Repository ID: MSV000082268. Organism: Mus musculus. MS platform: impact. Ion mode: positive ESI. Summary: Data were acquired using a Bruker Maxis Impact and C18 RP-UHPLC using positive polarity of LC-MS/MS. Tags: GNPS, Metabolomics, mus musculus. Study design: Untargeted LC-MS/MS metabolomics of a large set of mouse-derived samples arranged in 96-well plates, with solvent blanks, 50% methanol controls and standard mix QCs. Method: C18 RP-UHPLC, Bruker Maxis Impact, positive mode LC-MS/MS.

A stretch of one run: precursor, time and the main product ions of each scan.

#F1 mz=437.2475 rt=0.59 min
{"mz": [84.081, 129.102, 130.086, 147.076, 147.112, 173.092, 175.091, 201.087, 226.155, 244.129, 244.166, 245.167, 315.201, 332.127],
 "intensity": [20, 100, 12, 28, 25, 11, 10, 28, 13, 60, 70, 16, 10, 14]}

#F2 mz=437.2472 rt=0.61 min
{"mz": [84.082, 104.052, 129.102, 130.086, 147.075, 147.112, 173.092, 201.087, 226.154, 244.129, 244.166, 245.168, 315.202, 332.127],
 "intensity": [27, 13, 100, 9, 11, 27, 14, 24, 12, 21, 75, 12, 17, 11]}

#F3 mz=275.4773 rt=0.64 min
{"mz": [83.061, 86.097, 93.043, 110.072, 111.074, 137.073, 162.102, 166.060, 174.102, 189.112, 207.124, 217.109, 235.118, 236.120],
 "intensity": [3, 4, 3, 100, 4, 3, 11, 6, 3, 4, 19, 11, 21, 4]}

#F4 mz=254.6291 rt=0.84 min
{"mz": [84.080, 93.070, 103.056, 110.070, 120.081, 121.083, 125.070, 149.062, 166.085, 167.092, 195.114],
 "intensity": [5, 4, 10, 9, 100, 14, 4, 8, 12, 5, 13]}

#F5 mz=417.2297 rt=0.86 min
{"mz": [91.055, 119.050, 129.066, 129.101, 136.075, 137.079, 147.046, 169.133, 181.097, 189.123, 197.128, 239.148, 240.133, 286.175],
 "intensity": [8, 12, 7, 22, 100, 10, 7, 16, 8, 5, 4, 8, 11, 8]}

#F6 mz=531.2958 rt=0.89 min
{"mz": [127.086, 129.102, 141.101, 144.101, 161.129, 169.096, 175.090, 203.085, 226.153, 258.181, 259.182, 329.219, 529.383, 531.296],
 "intensity": [16, 6, 3, 12, 24, 3, 25, 22, 5, 100, 14, 16, 7, 28]}

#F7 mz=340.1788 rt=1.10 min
{"mz": [70.067, 84.044, 86.097, 110.071, 130.049, 147.076, 155.092, 221.103, 249.098, 260.116, 266.123, 288.109, 305.134, 323.146],
 "intensity": [12, 8, 9, 100, 15, 15, 46, 16, 20, 10, 48, 31, 31, 31]}

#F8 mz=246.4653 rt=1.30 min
{"mz": [83.059, 110.071, 120.076, 162.100, 207.122, 217.105, 235.119],
 "intensity": [15, 100, 7, 11, 5, 8, 8]}

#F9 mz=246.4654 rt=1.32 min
{"mz": [70.066, 83.060, 93.044, 110.071, 162.103, 207.123, 217.104, 235.115],
 "intensity": [7, 13, 6, 100, 12, 7, 3, 9]}

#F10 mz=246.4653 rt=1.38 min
{"mz": [70.065, 83.061, 86.096, 93.044, 95.058, 110.070, 111.073, 162.101, 163.105, 166.061, 178.131, 207.123, 217.108, 235.118],
 "intensity": [5, 6, 3, 5, 3, 100, 4, 13, 2, 3, 3, 8, 5, 15]}

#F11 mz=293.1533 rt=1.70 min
{"mz": [83.059, 84.044, 84.081, 91.054, 107.048, 119.048, 120.080, 128.082, 129.101, 136.074, 137.079, 147.042, 239.149, 240.134],
 "intensity": [4, 7, 23, 32, 4, 40, 21, 7, 63, 100, 10, 14, 10, 4]}

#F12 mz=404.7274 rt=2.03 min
{"mz": [103.053, 110.070, 120.080, 121.083, 129.101, 147.112, 155.092, 218.148, 226.117, 244.126, 266.123, 288.105, 305.134, 323.141],
 "intensity": [9, 20, 100, 8, 55, 9, 13, 10, 12, 9, 16, 9, 12, 16]}

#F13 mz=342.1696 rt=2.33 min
{"mz": [70.065, 103.053, 119.047, 120.079, 129.101, 130.084, 136.074, 137.079, 147.109, 182.124, 199.105, 227.099, 258.144, 276.151],
 "intensity": [10, 9, 9, 100, 18, 17, 72, 8, 9, 7, 15, 6, 11, 6]}

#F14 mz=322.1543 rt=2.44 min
{"mz": [84.080, 103.054, 120.079, 121.082, 129.101, 130.084, 136.073, 147.110, 157.059, 175.068, 207.110, 209.089, 226.114, 262.136],
 "intensity": [10, 12, 100, 10, 13, 15, 6, 9, 4, 2, 2, 2, 3, 8]}

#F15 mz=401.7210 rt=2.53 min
{"mz": [84.080, 110.071, 119.048, 120.077, 129.100, 130.048, 136.074, 137.077, 147.073, 195.145, 239.144, 240.132, 244.125, 263.136],
 "intensity": [15, 24, 10, 9, 31, 12, 100, 9, 18, 7, 6, 9, 27, 8]}

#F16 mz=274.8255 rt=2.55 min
{"mz": [84.080, 86.096, 93.069, 103.053, 120.079, 121.083, 129.100, 144.100, 157.058, 161.127, 209.091, 226.114, 232.162, 244.125],
 "intensity": [40, 4, 5, 28, 100, 10, 59, 24, 7, 9, 6, 6, 9, 4]}

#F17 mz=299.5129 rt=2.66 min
{"mz": [103.052, 112.085, 120.079, 121.083, 129.100, 140.080, 157.105, 166.084, 185.100, 228.100, 245.126, 286.147, 287.146, 288.148],
 "intensity": [14, 7, 100, 9, 7, 4, 9, 5, 5, 4, 6, 5, 31, 5]}

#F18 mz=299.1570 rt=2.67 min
{"mz": [70.065, 84.044, 103.053, 112.086, 115.085, 120.079, 121.082, 140.080, 157.106, 166.084, 185.101, 228.098, 245.125, 287.146],
 "intensity": [5, 4, 17, 7, 3, 100, 9, 4, 6, 4, 5, 4, 4, 19]}

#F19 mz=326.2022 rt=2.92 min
{"mz": [86.096, 103.053, 110.070, 111.073, 120.079, 121.082, 129.100, 162.100, 166.059, 166.083, 207.122, 217.106, 235.116, 236.119],
 "intensity": [5, 9, 100, 6, 53, 5, 7, 10, 12, 7, 37, 17, 47, 5]}

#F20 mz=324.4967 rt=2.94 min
{"mz": [86.096, 103.053, 110.070, 111.073, 120.079, 121.082, 162.100, 166.059, 166.084, 207.122, 208.124, 217.106, 235.116, 236.119],
 "intensity": [5, 8, 100, 6, 55, 5, 9, 11, 7, 36, 4, 15, 48, 6]}

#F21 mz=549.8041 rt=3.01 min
{"mz": [84.080, 125.070, 127.085, 129.101, 175.088, 244.163, 256.142, 272.172, 284.136, 285.139, 354.210, 355.194, 397.219, 525.274],
 "intensity": [15, 9, 24, 100, 21, 39, 33, 10, 61, 12, 15, 23, 20, 16]}

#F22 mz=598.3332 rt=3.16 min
{"mz": [141.063, 158.090, 175.116, 183.146, 186.084, 187.087, 211.140, 226.115, 268.125, 285.151, 312.187, 456.261, 456.762, 583.312],
 "intensity": [17, 81, 11, 34, 100, 9, 23, 27, 13, 51, 19, 22, 12, 9]}

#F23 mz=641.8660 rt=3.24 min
{"mz": [70.065, 129.101, 130.049, 147.075, 173.127, 201.121, 216.097, 216.131, 227.101, 244.127, 245.130, 303.128, 503.242, 631.333],
 "intensity": [3, 4, 5, 24, 14, 8, 4, 3, 6, 100, 13, 3, 2, 2]}

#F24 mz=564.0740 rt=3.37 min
{"mz": [86.098, 104.055, 129.104, 130.070, 132.104, 171.115, 175.093, 181.100, 187.147, 199.111, 203.088, 215.143, 226.159, 233.153],
 "intensity": [88, 24, 42, 22, 35, 27, 86, 22, 29, 27, 100, 24, 26, 32]}

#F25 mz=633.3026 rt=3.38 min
{"mz": [86.098, 120.083, 129.104, 153.069, 157.136, 159.061, 170.095, 185.131, 216.137, 218.099, 229.068, 246.094, 283.079, 317.134],
 "intensity": [31, 31, 52, 33, 40, 29, 100, 24, 22, 95, 23, 70, 24, 44]}

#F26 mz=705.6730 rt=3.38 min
{"mz": [101.073, 110.074, 129.068, 129.104, 130.051, 147.079, 173.131, 213.091, 226.122, 231.101, 240.102, 241.084, 263.143, 369.148],
 "intensity": [25, 24, 23, 38, 44, 66, 47, 31, 32, 45, 35, 23, 100, 28]}

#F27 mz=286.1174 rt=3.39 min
{"mz": [107.088, 123.046, 135.083, 141.003, 149.063, 151.061, 155.020, 163.079, 164.086, 165.090, 169.072, 179.057, 197.067, 198.071],
 "intensity": [5, 9, 31, 7, 12, 9, 9, 100, 92, 9, 5, 8, 52, 5]}

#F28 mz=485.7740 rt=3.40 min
{"mz": [84.047, 116.073, 125.074, 127.089, 129.105, 159.096, 175.093, 226.124, 227.108, 256.150, 284.146, 285.150, 397.232, 412.244],
 "intensity": [19, 73, 24, 41, 70, 27, 26, 35, 43, 60, 100, 22, 24, 22]}

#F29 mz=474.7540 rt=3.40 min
{"mz": [86.099, 120.083, 157.137, 166.090, 185.133, 216.103, 226.088, 228.140, 244.098, 276.141, 299.178, 357.185, 373.159, 428.225],
 "intensity": [46, 73, 100, 41, 38, 43, 31, 23, 67, 22, 39, 24, 19, 27]}

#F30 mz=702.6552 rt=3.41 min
{"mz": [86.099, 129.105, 130.053, 147.080, 169.137, 173.133, 183.153, 198.129, 201.128, 216.103, 226.124, 354.222, 425.261, 524.331],
 "intensity": [16, 37, 97, 100, 15, 78, 16, 16, 36, 18, 49, 35, 33, 23]}

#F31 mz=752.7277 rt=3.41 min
{"mz": [86.099, 136.079, 182.085, 203.090, 216.128, 233.134, 234.138, 253.123, 261.130, 293.193, 311.204, 321.189, 378.211, 379.215],
 "intensity": [24, 26, 47, 18, 20, 22, 18, 29, 25, 25, 19, 27, 100, 23]}

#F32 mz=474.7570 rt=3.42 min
{"mz": [86.099, 120.084, 129.106, 157.138, 166.090, 185.133, 216.105, 226.090, 228.142, 230.120, 244.100, 277.127, 299.182, 357.186],
 "intensity": [60, 87, 21, 100, 40, 44, 41, 33, 24, 37, 65, 25, 31, 22]}

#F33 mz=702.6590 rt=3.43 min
{"mz": [129.106, 130.054, 147.080, 169.139, 173.133, 183.155, 198.129, 201.130, 216.102, 216.141, 226.125, 354.225, 425.265, 524.338],
 "intensity": [33, 86, 100, 14, 73, 15, 15, 33, 18, 15, 51, 35, 27, 20]}

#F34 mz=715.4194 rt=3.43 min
{"mz": [129.106, 173.134, 200.109, 200.144, 201.093, 201.129, 226.125, 228.141, 230.120, 244.100, 357.188, 471.234, 584.321, 715.418],
 "intensity": [35, 69, 48, 39, 53, 37, 46, 100, 56, 72, 72, 76, 62, 36]}

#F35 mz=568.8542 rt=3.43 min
{"mz": [86.099, 120.084, 129.105, 136.080, 197.135, 213.093, 226.125, 230.120, 231.122, 242.156, 243.141, 283.151, 339.212, 468.261],
 "intensity": [10, 21, 12, 34, 11, 19, 39, 100, 13, 25, 21, 21, 25, 35]}

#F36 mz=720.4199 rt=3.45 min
{"mz": [70.068, 84.047, 101.074, 129.106, 173.134, 198.130, 200.109, 201.093, 201.129, 218.120, 226.126, 354.225, 425.264, 524.335],
 "intensity": [23, 26, 26, 39, 100, 22, 81, 81, 45, 42, 70, 51, 42, 34]}

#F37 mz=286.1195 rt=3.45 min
{"mz": [123.047, 124.055, 135.084, 139.025, 149.064, 151.063, 155.020, 163.080, 164.087, 165.092, 169.074, 179.058, 197.069, 198.071],
 "intensity": [17, 6, 32, 6, 10, 4, 9, 100, 95, 9, 5, 7, 65, 6]}

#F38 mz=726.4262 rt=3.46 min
{"mz": [70.067, 86.100, 129.105, 130.053, 147.081, 169.138, 173.133, 185.171, 197.134, 213.166, 226.125, 354.225, 425.263, 524.331],
 "intensity": [26, 27, 35, 49, 63, 100, 29, 99, 68, 32, 80, 65, 47, 54]}

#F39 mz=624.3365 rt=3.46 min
{"mz": [245.083, 331.965, 393.983, 413.990, 415.985, 456.002, 476.009, 478.004, 540.022, 541.024, 558.033, 622.048],
 "intensity": [1, 1, 2, 1, 1, 2, 2, 4, 10, 1, 3, 100]}

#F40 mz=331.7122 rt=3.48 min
{"mz": [86.099, 110.026, 112.090, 113.110, 120.084, 141.106, 155.122, 166.091, 175.123, 200.145, 253.173, 288.211, 305.169, 322.196],
 "intensity": [53, 22, 28, 31, 43, 66, 31, 34, 63, 21, 60, 100, 63, 89]}

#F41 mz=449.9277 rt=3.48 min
{"mz": [70.068, 72.083, 84.084, 120.084, 129.106, 143.122, 186.129, 199.113, 217.139, 227.109, 245.134, 258.152, 276.163, 326.180],
 "intensity": [25, 22, 20, 87, 100, 34, 46, 59, 96, 90, 41, 28, 18, 30]}

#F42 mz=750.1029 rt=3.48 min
{"mz": [169.138, 185.170, 197.134, 200.108, 201.092, 213.166, 218.119, 226.124, 310.220, 354.223, 425.263, 436.242, 524.333, 621.392],
 "intensity": [88, 100, 53, 52, 53, 49, 36, 68, 21, 50, 57, 28, 54, 26]}

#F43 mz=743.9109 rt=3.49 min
{"mz": [86.099, 216.104, 226.125, 228.140, 233.155, 244.099, 266.132, 329.191, 355.170, 395.706, 408.246, 436.242, 623.332, 658.395],
 "intensity": [23, 37, 22, 26, 30, 34, 27, 33, 29, 35, 25, 100, 23, 31]}

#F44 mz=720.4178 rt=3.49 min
{"mz": [70.068, 84.048, 86.100, 129.105, 173.134, 200.107, 201.092, 201.127, 216.106, 218.118, 226.124, 354.223, 425.260, 524.333],
 "intensity": [24, 23, 34, 53, 100, 60, 78, 49, 25, 48, 69, 58, 33, 25]}

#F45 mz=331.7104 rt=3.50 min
{"mz": [86.099, 110.026, 112.089, 113.110, 120.083, 141.105, 155.121, 166.090, 175.123, 200.144, 253.171, 288.209, 305.167, 322.194],
 "intensity": [57, 25, 30, 36, 49, 68, 35, 34, 71, 22, 54, 100, 69, 77]}

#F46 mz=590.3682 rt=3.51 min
{"mz": [70.068, 86.099, 136.079, 185.169, 213.164, 233.134, 234.137, 261.129, 262.133, 279.141, 281.156, 282.159, 378.211, 379.214],
 "intensity": [8, 6, 24, 18, 7, 100, 16, 58, 10, 3, 56, 9, 96, 23]}

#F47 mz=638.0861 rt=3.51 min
{"mz": [70.067, 86.099, 129.105, 136.078, 147.116, 215.146, 226.123, 243.139, 292.172, 339.210, 365.192, 391.243, 468.255, 493.564],
 "intensity": [33, 56, 100, 56, 37, 30, 88, 39, 44, 42, 41, 57, 62, 35]}

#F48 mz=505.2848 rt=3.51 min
{"mz": [70.068, 86.099, 120.083, 129.105, 166.090, 197.132, 199.112, 200.115, 215.143, 217.139, 227.108, 228.110, 279.177, 340.195],
 "intensity": [16, 9, 19, 17, 17, 7, 99, 11, 26, 12, 100, 12, 11, 13]}

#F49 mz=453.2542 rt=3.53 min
{"mz": [86.098, 102.056, 120.083, 129.105, 157.063, 175.123, 200.142, 216.101, 217.137, 227.107, 288.207, 305.167, 322.193, 435.279],
 "intensity": [50, 50, 98, 70, 49, 47, 62, 72, 60, 66, 50, 70, 90, 100]}

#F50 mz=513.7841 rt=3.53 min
{"mz": [110.073, 120.083, 136.078, 155.084, 156.080, 183.152, 217.137, 235.148, 245.134, 252.139, 337.229, 365.225, 366.222, 423.242],
 "intensity": [13, 12, 100, 32, 58, 16, 44, 26, 14, 12, 31, 18, 19, 19]}

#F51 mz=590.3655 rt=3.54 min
{"mz": [86.099, 110.074, 175.122, 226.123, 233.133, 244.097, 266.130, 323.151, 355.167, 378.209, 408.242, 436.238, 437.241, 515.340],
 "intensity": [12, 21, 20, 19, 13, 15, 27, 26, 18, 10, 27, 100, 22, 15]}

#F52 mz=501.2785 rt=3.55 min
{"mz": [84.046, 120.083, 132.104, 136.078, 197.132, 215.143, 242.154, 243.138, 276.164, 287.155, 304.182, 404.249, 415.216, 432.243],
 "intensity": [12, 52, 14, 100, 14, 13, 18, 12, 14, 58, 33, 20, 11, 33]}

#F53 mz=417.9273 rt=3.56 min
{"mz": [70.067, 84.083, 129.104, 136.078, 230.153, 233.132, 235.148, 239.154, 254.154, 256.171, 275.154, 311.213, 321.161, 329.223],
 "intensity": [16, 15, 82, 100, 38, 23, 17, 32, 14, 24, 17, 13, 11, 36]}

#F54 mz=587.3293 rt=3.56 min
{"mz": [86.098, 110.073, 155.095, 175.122, 226.122, 244.097, 266.129, 323.151, 355.167, 395.702, 408.242, 436.237, 437.240, 515.338],
 "intensity": [10, 18, 11, 20, 19, 16, 32, 27, 14, 10, 27, 100, 25, 15]}

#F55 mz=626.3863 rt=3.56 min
{"mz": [129.104, 212.142, 230.153, 233.132, 256.170, 261.127, 311.213, 329.224, 369.257, 442.308, 499.275, 623.041, 624.042, 626.387],
 "intensity": [100, 12, 69, 20, 23, 23, 20, 59, 15, 18, 12, 47, 14, 15]}

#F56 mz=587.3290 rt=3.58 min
{"mz": [86.098, 110.073, 155.095, 175.122, 226.122, 244.097, 266.129, 305.141, 323.151, 355.167, 408.242, 436.238, 437.240, 515.339],
 "intensity": [15, 22, 13, 22, 19, 18, 35, 11, 31, 16, 31, 100, 24, 15]}

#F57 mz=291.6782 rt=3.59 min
{"mz": [70.067, 86.098, 103.056, 112.088, 115.088, 120.082, 121.085, 185.106, 194.120, 211.148, 253.170, 254.172, 259.159, 270.197],
 "intensity": [6, 6, 11, 14, 5, 100, 9, 14, 8, 7, 43, 5, 10, 4]}

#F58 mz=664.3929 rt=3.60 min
{"mz": [86.098, 171.115, 187.074, 199.184, 200.186, 227.179, 284.201, 300.160, 374.246, 385.251, 413.247, 488.290, 587.360, 664.392],
 "intensity": [37, 16, 15, 100, 13, 46, 29, 38, 13, 16, 28, 27, 12, 13]}

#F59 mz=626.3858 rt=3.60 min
{"mz": [129.104, 136.078, 213.125, 230.154, 256.169, 261.127, 311.214, 329.223, 369.255, 479.002, 541.017, 622.038, 623.040, 624.043],
 "intensity": [21, 4, 4, 13, 6, 5, 4, 14, 5, 5, 11, 4, 100, 27]}

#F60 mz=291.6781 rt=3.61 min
{"mz": [70.067, 86.097, 103.056, 112.088, 115.088, 120.082, 121.086, 183.151, 185.107, 194.120, 211.148, 253.170, 254.172, 259.159],
 "intensity": [6, 5, 12, 13, 4, 100, 12, 4, 11, 7, 7, 37, 5, 11]}

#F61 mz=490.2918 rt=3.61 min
{"mz": [86.098, 115.088, 120.083, 121.086, 136.077, 147.115, 191.121, 198.126, 219.116, 226.122, 227.125, 260.201, 389.188, 423.266],
 "intensity": [8, 8, 100, 9, 10, 12, 38, 16, 26, 55, 8, 8, 29, 14]}

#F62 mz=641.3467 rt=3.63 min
{"mz": [86.099, 102.057, 129.105, 136.077, 175.121, 226.121, 292.170, 355.167, 468.248, 514.245, 515.339, 544.260, 562.269, 598.295],
 "intensity": [45, 43, 66, 44, 36, 100, 47, 41, 33, 41, 35, 50, 46, 42]}

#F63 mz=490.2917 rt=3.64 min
{"mz": [86.098, 115.089, 120.083, 121.086, 136.078, 147.115, 191.121, 198.127, 219.116, 226.122, 260.201, 264.138, 389.188, 423.266],
 "intensity": [8, 9, 100, 10, 11, 11, 29, 14, 20, 51, 7, 7, 22, 10]}

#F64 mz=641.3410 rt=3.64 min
{"mz": [86.098, 129.104, 136.077, 161.131, 198.127, 215.142, 226.120, 243.137, 292.170, 339.207, 391.241, 468.252, 544.257, 562.267],
 "intensity": [36, 81, 57, 31, 28, 35, 100, 32, 35, 38, 38, 45, 35, 32]}

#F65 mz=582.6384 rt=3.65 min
{"mz": [70.067, 110.073, 120.083, 129.104, 136.076, 169.137, 197.131, 226.158, 263.143, 264.145, 266.165, 326.176, 395.209, 526.253],
 "intensity": [17, 35, 17, 23, 14, 26, 18, 29, 100, 13, 16, 14, 19, 13]}

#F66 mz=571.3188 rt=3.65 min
{"mz": [86.099, 110.073, 120.082, 129.104, 130.066, 136.077, 159.091, 181.100, 198.128, 226.122, 292.134, 389.189, 474.235, 568.303],
 "intensity": [22, 19, 19, 33, 10, 100, 12, 46, 10, 27, 38, 13, 15, 13]}

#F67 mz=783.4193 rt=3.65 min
{"mz": [136.078, 147.079, 217.137, 235.146, 243.137, 244.132, 245.133, 263.143, 652.352, 652.853, 681.333, 780.400, 781.406, 783.423],
 "intensity": [30, 15, 31, 24, 11, 100, 34, 19, 21, 18, 16, 71, 42, 13]}

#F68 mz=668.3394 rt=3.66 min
{"mz": [70.067, 120.082, 136.078, 199.111, 227.106, 228.109, 243.138, 261.148, 283.148, 311.144, 340.193, 358.203, 359.206, 521.268],
 "intensity": [5, 12, 18, 32, 50, 6, 20, 10, 18, 5, 5, 100, 21, 4]}

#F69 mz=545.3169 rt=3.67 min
{"mz": [130.067, 159.094, 160.097, 170.063, 187.089, 200.142, 204.116, 215.121, 225.105, 287.155, 298.123, 315.150, 316.153, 341.224],
 "intensity": [8, 100, 12, 38, 18, 8, 36, 11, 8, 10, 29, 44, 8, 7]}

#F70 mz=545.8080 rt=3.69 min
{"mz": [120.082, 143.120, 199.110, 204.137, 217.137, 218.140, 227.106, 245.132, 326.176, 338.692, 351.207, 374.177, 450.278, 460.754],
 "intensity": [28, 29, 29, 33, 100, 16, 85, 39, 50, 16, 49, 15, 19, 23]}

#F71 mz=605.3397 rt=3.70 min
{"mz": [70.067, 120.082, 129.104, 136.077, 155.084, 181.099, 183.152, 199.110, 211.148, 217.137, 227.105, 245.132, 268.168, 326.176],
 "intensity": [24, 33, 39, 100, 35, 43, 19, 15, 16, 38, 38, 17, 23, 23]}

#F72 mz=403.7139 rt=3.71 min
{"mz": [70.068, 120.082, 121.086, 141.103, 169.100, 217.136, 218.137, 219.152, 220.155, 245.118, 247.147, 300.174, 318.183, 321.200],
 "intensity": [20, 100, 10, 15, 19, 27, 7, 53, 6, 34, 28, 8, 9, 7]}

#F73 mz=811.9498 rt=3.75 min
{"mz": [136.076, 186.088, 226.120, 282.147, 299.173, 355.163, 454.233, 662.867, 663.369, 663.871, 758.419, 802.947, 803.446, 811.950],
 "intensity": [26, 83, 54, 24, 80, 42, 21, 100, 73, 31, 24, 28, 31, 72]}

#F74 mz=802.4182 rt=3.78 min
{"mz": [228.132, 244.091, 266.122, 358.133, 395.693, 408.232, 436.227, 437.229, 445.226, 623.309, 623.810, 736.872, 737.373, 790.377],
 "intensity": [24, 34, 25, 23, 35, 24, 100, 23, 29, 40, 26, 47, 46, 43]}

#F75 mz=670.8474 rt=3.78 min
{"mz": [136.074, 173.127, 201.122, 202.125, 217.132, 245.127, 270.117, 300.189, 337.219, 365.215, 480.253, 502.273, 634.325, 635.326],
 "intensity": [20, 60, 100, 11, 23, 14, 35, 45, 14, 10, 10, 14, 63, 23]}

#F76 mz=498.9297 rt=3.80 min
{"mz": [120.079, 121.082, 129.100, 141.099, 169.094, 186.120, 199.104, 217.130, 219.145, 227.099, 245.124, 247.140, 326.165, 461.264],
 "intensity": [100, 10, 27, 12, 14, 16, 14, 26, 37, 27, 10, 15, 11, 10]}

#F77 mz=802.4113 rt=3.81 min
{"mz": [228.131, 244.089, 266.120, 358.129, 395.689, 408.228, 414.229, 436.223, 437.224, 445.223, 623.303, 736.865, 737.365, 790.371],
 "intensity": [29, 36, 29, 23, 35, 24, 66, 100, 23, 29, 34, 41, 36, 39]}

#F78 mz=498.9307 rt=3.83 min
{"mz": [120.079, 121.082, 129.100, 186.121, 191.115, 198.120, 199.105, 217.130, 219.109, 219.146, 226.115, 227.099, 247.140, 389.176],
 "intensity": [100, 9, 18, 8, 17, 7, 8, 14, 11, 20, 27, 15, 9, 13]}

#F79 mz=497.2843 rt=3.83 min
{"mz": [120.079, 121.082, 129.100, 161.126, 169.094, 191.115, 198.120, 199.105, 217.130, 219.110, 219.145, 226.115, 227.099, 389.176],
 "intensity": [100, 10, 15, 8, 7, 18, 8, 7, 12, 11, 18, 28, 14, 13]}

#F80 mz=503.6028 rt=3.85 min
{"mz": [120.079, 121.082, 129.100, 141.100, 169.095, 186.121, 199.105, 217.130, 219.146, 227.099, 245.125, 247.140, 272.156, 326.166],
 "intensity": [100, 11, 26, 14, 14, 15, 14, 27, 38, 28, 11, 15, 10, 10]}

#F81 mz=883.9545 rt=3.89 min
{"mz": [136.073, 147.074, 173.126, 201.120, 217.129, 244.125, 245.127, 300.187, 301.191, 463.247, 652.332, 652.835, 733.864, 883.955],
 "intensity": [11, 11, 20, 59, 10, 100, 21, 69, 11, 12, 15, 9, 9, 19]}

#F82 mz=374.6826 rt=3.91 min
{"mz": [104.051, 118.064, 130.063, 130.083, 132.079, 144.078, 146.057, 157.095, 159.088, 175.105, 183.146, 185.089, 188.067, 203.100],
 "intensity": [13, 10, 13, 19, 14, 14, 57, 11, 37, 21, 12, 32, 100, 17]}

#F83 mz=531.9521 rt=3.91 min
{"mz": [120.079, 121.081, 129.100, 141.099, 169.093, 186.121, 199.104, 217.130, 219.146, 227.098, 245.123, 247.140, 326.164, 516.781],
 "intensity": [100, 9, 31, 12, 18, 13, 15, 28, 41, 28, 10, 16, 13, 8]}

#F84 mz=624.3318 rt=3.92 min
{"mz": [120.079, 201.120, 229.115, 351.952, 393.963, 413.970, 415.966, 455.980, 475.985, 477.981, 539.997, 541.000, 558.006, 622.018],
 "intensity": [1, 4, 1, 1, 2, 1, 1, 2, 2, 4, 10, 1, 4, 100]}

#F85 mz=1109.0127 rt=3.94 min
{"mz": [183.146, 211.141, 212.099, 415.227, 416.230, 422.233, 527.237, 845.396, 845.898, 950.942, 951.444, 951.945, 952.445, 1109.013],
 "intensity": [14, 24, 37, 93, 22, 12, 11, 13, 11, 52, 45, 26, 12, 100]}

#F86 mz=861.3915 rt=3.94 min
{"mz": [136.073, 157.094, 185.089, 253.114, 299.134, 300.137, 327.128, 328.131, 350.165, 351.168, 421.201, 426.196, 497.263, 660.322],
 "intensity": [20, 10, 23, 18, 40, 8, 52, 12, 100, 22, 9, 14, 9, 6]}

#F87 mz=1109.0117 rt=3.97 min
{"mz": [183.146, 211.140, 212.099, 316.143, 413.196, 415.227, 416.229, 422.233, 527.237, 546.264, 950.942, 951.443, 951.944, 1109.012],
 "intensity": [21, 32, 46, 14, 10, 100, 26, 14, 14, 12, 40, 33, 17, 55]}

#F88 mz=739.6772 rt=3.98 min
{"mz": [166.083, 185.089, 186.084, 188.067, 217.129, 226.151, 233.091, 245.124, 261.086, 263.134, 264.137, 299.166, 355.155, 714.368],
 "intensity": [10, 14, 13, 10, 24, 22, 22, 16, 10, 100, 15, 14, 12, 14]}

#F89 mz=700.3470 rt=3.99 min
{"mz": [120.078, 204.130, 217.129, 219.145, 227.098, 264.118, 297.154, 326.164, 327.165, 345.174, 351.196, 658.328, 673.332, 676.354],
 "intensity": [86, 60, 61, 70, 89, 71, 100, 76, 96, 84, 64, 59, 64, 66]}

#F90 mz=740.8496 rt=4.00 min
{"mz": [166.083, 167.080, 185.088, 209.087, 217.129, 226.150, 233.092, 245.124, 261.085, 263.134, 264.136, 326.166, 610.808, 714.369],
 "intensity": [10, 7, 15, 7, 23, 24, 19, 16, 11, 100, 16, 9, 8, 12]}

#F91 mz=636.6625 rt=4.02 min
{"mz": [110.069, 155.089, 226.113, 244.088, 266.118, 322.180, 323.140, 331.168, 355.154, 395.687, 408.226, 435.260, 436.220, 437.224],
 "intensity": [16, 10, 17, 15, 28, 13, 24, 12, 17, 18, 27, 11, 100, 24]}
